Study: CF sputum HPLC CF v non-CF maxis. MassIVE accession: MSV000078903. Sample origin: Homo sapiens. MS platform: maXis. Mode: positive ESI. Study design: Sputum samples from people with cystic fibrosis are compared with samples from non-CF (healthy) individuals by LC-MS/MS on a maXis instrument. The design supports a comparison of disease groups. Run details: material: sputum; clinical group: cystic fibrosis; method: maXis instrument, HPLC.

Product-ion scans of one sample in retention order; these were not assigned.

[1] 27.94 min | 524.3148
major (> 20 %) at m/z 339.2876	340.2950.
moderate (5–20 %) at m/z 352.2830	173.0208	265.2562	155.0133	341.3152	420.2461	121.1015	264.2670	353.2803	135.1162	266.2611	339.1443	98.9868	106.0518	140.0730	139.1498	242.0384	254.1877	338.2735	354.2693	97.0974	109.0983	139.1099	153.1557	165.1856	205.1927.

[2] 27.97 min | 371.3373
major (> 20 %) at m/z 268.2639.
moderate (5–20 %) at m/z 269.2657	283.2603	95.0857.
minor (≤ 5 %) at m/z 161.1352.

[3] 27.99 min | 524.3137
major (> 20 %) at m/z 339.2876.
moderate (5–20 %) at m/z 340.2927	341.3019	173.0220	155.0085	265.2542	352.2857	106.0511	209.0696	260.0532	109.1040	247.2431	159.1150	183.0985	231.9234	291.9016	338.9720.
minor (≤ 5 %) at m/z 95.0861	123.1129	135.1187	157.0976	376.8761	137.1285	285.2719	443.3246	50.0110	89.1112	167.1435.

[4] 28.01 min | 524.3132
major (> 20 %) at m/z 339.2905	155.0099	340.2921	173.0200.
moderate (5–20 %) at m/z 352.2877	98.9857	123.1160	135.1160	106.0495	265.2534	315.9576	214.0577	247.2466	321.2807	109.1031	121.1014	125.0938	156.0130	330.8911	101.1029	88.0380	95.0841	296.0397	109.0702	111.1165	175.9123	317.1709	341.3023.

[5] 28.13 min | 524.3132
major (> 20 %) at m/z 339.2893	340.2949.
moderate (5–20 %) at m/z 155.0087	352.2803	173.0195	135.1167	265.2478	98.9858	91.9105	242.0411	220.9703	106.0508	211.0753	301.0380	352.1805	158.9661	247.2474	353.2980	95.0873	155.0784	256.8508	296.0468	341.2981	409.2215	110.0629	139.0748	247.9536	263.1016.

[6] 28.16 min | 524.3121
major (> 20 %) at m/z 339.2913	155.0105	135.1156	173.0205.
moderate (5–20 %) at m/z 340.2944	184.0718	164.0023	261.1833	133.0825	95.0843	98.9809	207.1111	274.0881	93.0711	125.1295	163.1555	292.1432	321.1458	341.2939	352.2867	143.1510	266.2515	352.3300	119.9993	149.1352	177.1647	247.0061	339.2178.

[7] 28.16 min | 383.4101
major (> 20 %) at m/z 324.3254	325.3301.
moderate (5–20 %) at m/z 326.3327	332.1912	183.1203.
minor (≤ 5 %) at m/z 282.2715	267.1579	302.8311	110.0713	126.0363	215.9938	151.1498.

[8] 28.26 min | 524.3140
major (> 20 %) at m/z 339.2892	340.2935.
moderate (5–20 %) at m/z 173.0197	106.0491	265.2517	98.9866	352.2850	155.0100	135.1188	341.3016	123.1184	114.0743	226.1859	191.0411	124.1219	129.0381	168.0012	387.2913	483.2513	163.1479	271.9824	285.9611	420.2627	162.0780	337.2872	344.1938	493.3142	107.0852.

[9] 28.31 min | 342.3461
major (> 20 %) at m/z 283.2619.
moderate (5–20 %) at m/z 284.2686	163.1093	284.3125	93.0691	107.0513	184.9812	163.0716	245.1533	160.0896	185.1353	131.0785	209.1674.
minor (≤ 5 %) at m/z 240.1426	240.2290	285.2649.

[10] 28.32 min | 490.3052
major (> 20 %) at m/z 146.9813	285.2424	431.2181.
moderate (5–20 %) at m/z 286.2437	432.2183	104.1067	229.2172	287.2510	147.9900	184.0702	122.1034	226.9488	176.9891.
minor (≤ 5 %) at m/z 124.9983	141.1646	143.8488	164.9893	194.1948	211.2079	185.0794	119.0841	129.1035	200.9657	404.2098	207.0709	423.3003	429.2809	307.2303.

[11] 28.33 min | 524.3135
major (> 20 %) at m/z 339.2876	340.2911	155.0101.
moderate (5–20 %) at m/z 265.2530	173.0235	341.2986	352.2815	106.0511	121.1007	247.2341	97.0660	203.9018	463.2261	107.0887	110.0587	165.9890	59.9391	111.1138	153.1266	453.2929	109.1014	184.0741	247.0872	248.2386	98.9793	111.0810	412.3040	141.1268.

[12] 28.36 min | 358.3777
major (> 20 %) at m/z 340.3551	106.0870	314.3426	319.7293	349.3509	215.1250	341.3613	103.0937.
moderate (5–20 %) at m/z 98.0577	107.0923	179.0963	263.0727	264.8848	289.8674	324.3548.

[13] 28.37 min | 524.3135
major (> 20 %) at m/z 339.2886	340.2921	155.0107	173.0188	352.2832.
moderate (5–20 %) at m/z 149.1327	98.9842	107.0491	184.0718	112.1227	150.1395	245.0756	255.1109	260.0498	121.1039	151.1504	97.1013	136.1224	174.0296	206.9965	258.2994	106.0497	262.8985	265.2534	340.0420	449.3270	522.3564	154.1316.

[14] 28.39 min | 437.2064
major (> 20 %) at m/z 303.1197	266.2747	203.0392	241.1142	321.1884	358.2395	153.0549	160.0394	258.0312	421.8249	175.1065	272.2085	381.1922.

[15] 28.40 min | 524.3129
major (> 20 %) at m/z 339.2885	155.0125	173.0237	340.2938.
moderate (5–20 %) at m/z 106.0497	352.2837	265.2492	136.1210	163.1478	98.9827	453.1956	109.1000	187.1508	198.0565	325.1591	330.9819	168.0084	230.9316	350.3821	149.1348	205.0789	95.0843	138.0965	151.1473	183.8905	342.3054	521.2802	97.1013.

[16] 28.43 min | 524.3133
major (> 20 %) at m/z 339.2884	340.2924	155.0117.
moderate (5–20 %) at m/z 352.2863	173.0197	341.3051	163.1428	98.9861	95.0874	106.0508	111.1229	508.4328	174.0238	338.9760	97.1052	255.2317	139.1123	147.1124	254.9522	269.2025	271.2778	117.0664	121.0994	149.1303	211.0320	249.9235	344.2490	353.2845.

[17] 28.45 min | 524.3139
major (> 20 %) at m/z 339.2903	340.2927	155.0113.
moderate (5–20 %) at m/z 173.0204	352.2835	98.9831	341.3080	265.2539	385.2709	106.0511	129.0719	218.0467	120.9659	121.0979	135.1152	207.1338	353.2849	164.0061	266.2553	447.1760	157.0105	186.0183	239.1117	257.0675	263.2338	298.0513	522.2473	95.0862.

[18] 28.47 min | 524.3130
major (> 20 %) at m/z 339.2886	340.2941	155.0120.
moderate (5–20 %) at m/z 247.2424	173.0224	341.3046	106.0495	266.2486	352.2786	98.9852	265.2515	158.9671	136.1223	107.1005	106.0333	131.0854	163.1493	180.1647	317.1711	121.0993	135.1207	181.1989	270.2815	360.8745	153.1286	216.9823	248.1320	407.1970.

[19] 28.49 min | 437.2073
major (> 20 %) at m/z 303.1221	435.2662	268.0750	264.1281	220.9067	178.1848	101.0590	119.0862	155.0611	163.1123	199.0790	335.1289	143.8130	318.2095	379.3506	125.0939.

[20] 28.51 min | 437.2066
major (> 20 %) at m/z 303.1216	304.1263	135.1153	236.0596	377.2356	292.1567	175.0961	265.1469	99.0802	135.0229	138.9998.

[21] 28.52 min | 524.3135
major (> 20 %) at m/z 339.2899	155.0107	340.2897	173.0195.
moderate (5–20 %) at m/z 352.2855	106.0503	383.2677	384.2773	354.3143	247.2448	265.2459	267.9221	405.2258	148.9167	173.1416	319.1110	355.3292	145.1082	273.0128	98.9832	130.9580	164.0175	347.0471	153.1287	456.2141	506.1178	107.0841	123.1127.

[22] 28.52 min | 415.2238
major (> 20 %) at m/z 119.0864.
moderate (5–20 %) at m/z 107.0837	129.0931	283.2627	297.2762	135.0801	117.0685	120.0908	267.1234	104.0617	104.9042	149.0595	125.0650	103.0574	91.0580	121.0884	159.1102	163.1101.
minor (≤ 5 %) at m/z 102.0487	105.0713	116.9825	302.0980	321.1065	115.0574	268.1206	133.0654	270.2784	309.1465.

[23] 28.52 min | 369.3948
major (> 20 %) at m/z 324.3250	325.3341.
moderate (5–20 %) at m/z 109.1014	268.2695	101.0590	227.2695	244.2143	309.2815	114.8719	106.0866	135.1199	100.0761	247.2467	310.2766.
minor (≤ 5 %) at m/z 283.2575.

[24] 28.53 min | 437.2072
major (> 20 %) at m/z 303.1232	231.1010	135.0599	147.1149	311.3072	418.2844	142.0637	235.0863	324.3246	192.0041	255.1016	166.0916	212.9803	400.9909	146.9847	203.1079	321.0889	107.0883	184.8867	235.0376	304.1161.

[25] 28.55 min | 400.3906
major (> 20 %) at m/z 298.3111	129.0911	299.3116.
moderate (5–20 %) at m/z 340.3621	163.1116	309.2803	130.0914	98.9833	109.0600	219.1728	341.3193	111.0434	163.0210	313.3274	114.9764	150.0655	254.3052	267.1288	295.2676	348.0294	100.0841	102.0932	158.0612	221.9837	235.1168	287.1964	296.2982.
minor (≤ 5 %) at m/z 107.0448.

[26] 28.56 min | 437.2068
major (> 20 %) at m/z 303.1184	435.2707	412.3568	251.1604	339.2765	295.7188	169.0512	271.0881	304.1092	339.2233.

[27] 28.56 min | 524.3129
major (> 20 %) at m/z 339.2896	340.2899	352.2837	265.2502.
moderate (5–20 %) at m/z 106.0477	155.0091	173.0214	295.1549	96.0873	247.2437	383.2688	213.9825	135.1154	189.0897	260.0376	269.2189	257.1156	287.7997	110.1047	179.1869	195.0936	167.1386	184.0713	185.8910	194.9381	200.8222	97.0661	120.9684.

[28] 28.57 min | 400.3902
major (> 20 %) at m/z 129.0917	298.3104.
moderate (5–20 %) at m/z 267.1157	299.3153	340.3608	129.0585	296.2954	159.0977	102.0927	217.9266	117.9652	242.1837	261.0613	309.2822	355.2882	109.0641	160.0847	69.0006	107.0492	123.1162	131.0878	245.9075	283.2645	314.2430	339.3204	350.0537	268.1235.
minor (≤ 5 %) at m/z 264.2703.

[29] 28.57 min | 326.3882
major (> 20 %) at m/z 186.2208	184.2089	187.2228.
moderate (5–20 %) at m/z 134.9398	135.9718	125.0606	98.9817	118.9172	169.1572	202.1174	261.9937.

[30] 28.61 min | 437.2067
major (> 20 %) at m/z 303.1176	347.2544	179.1095	157.9861	404.0778	257.1472	303.1666	380.2766	431.0498	139.0349	335.1289	119.0852	141.1622	253.1016	165.9096	190.9668	215.1005	223.1670	304.1158.
